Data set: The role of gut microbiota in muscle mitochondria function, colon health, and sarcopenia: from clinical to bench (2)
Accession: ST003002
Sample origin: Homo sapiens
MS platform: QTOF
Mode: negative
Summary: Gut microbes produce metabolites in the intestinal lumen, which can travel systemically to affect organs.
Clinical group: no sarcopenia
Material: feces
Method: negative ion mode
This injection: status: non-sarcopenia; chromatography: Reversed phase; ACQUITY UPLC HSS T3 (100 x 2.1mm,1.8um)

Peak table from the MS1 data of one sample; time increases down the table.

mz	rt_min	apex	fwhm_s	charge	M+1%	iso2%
335.161	4.14	4.8e2	5	-	-	-
259.145	4.14	4.4e2	4	-	-	-
303.135	4.14	3.1e2	3	-	-	-
271.155	4.15	2.7e2	3	-	-	-
258.819	4.16	3.7e2	2	-	-	-
113.989	4.17	2.7e2	3	-	-	-
367.211	4.18	5.5e2	2	-	-	-
245.895	4.18	3.6e2	9	-	-	-
145.862	4.18	3.4e2	7	-	-	-
197.930	4.18	2.6e2	10	-	-	-
143.071	4.18	3.9e2	4	-	-	-
210.949	4.18	3.6e2	15	-	-	-
575.138	4.18	3.3e2	4	-	-	-
227.129	4.18	2.6e2	7	-	-	-
185.875	4.19	3.0e2	5	-	-	-
287.149	4.20	9.1e2	4	-	-	-
170.884	4.20	6.5e2	18	-	-	-
310.129	4.20	6.5e2	2	-	-	-
198.808	4.21	3.0e2	3	-	-	-
189.858	4.22	2.9e2	5	-	-	-
197.117	4.23	4.5e2	2	-	-	-
217.854	4.23	4.1e2	6	-	-	-
138.020	4.24	4.6e2	2	-	-	-
97.960	4.26	2.6e2	7	-	-	-
99.082	4.27	3.9e2	11	-	-	-
233.139	4.27	3.5e2	5	-	-	-
289.905	4.28	8.8e2	3	-	-	-
291.902	4.28	5.9e2	3	-	-	-
310.129	4.28	4.9e2	2	-	-	-
113.989	4.28	3.8e2	16	-	-	-
513.232	4.31	5.6e2	3	-	-	-
213.113	4.32	4.7e2	38	-	-	-
201.802	4.32	1.0e3	193	-	-	-
268.953	4.32	2.7e2	9	-	-	-
220.098	4.33	6.4e2	2	-	-	-
120.076	4.33	6.0e2	3	-	-	-
194.956	4.33	4.2e2	24	-	-	-
325.913	4.33	3.8e2	2	-	-	-
173.013	4.34	3.1e2	18	-	-	-
359.113	4.37	4.6e2	2	-	-	-
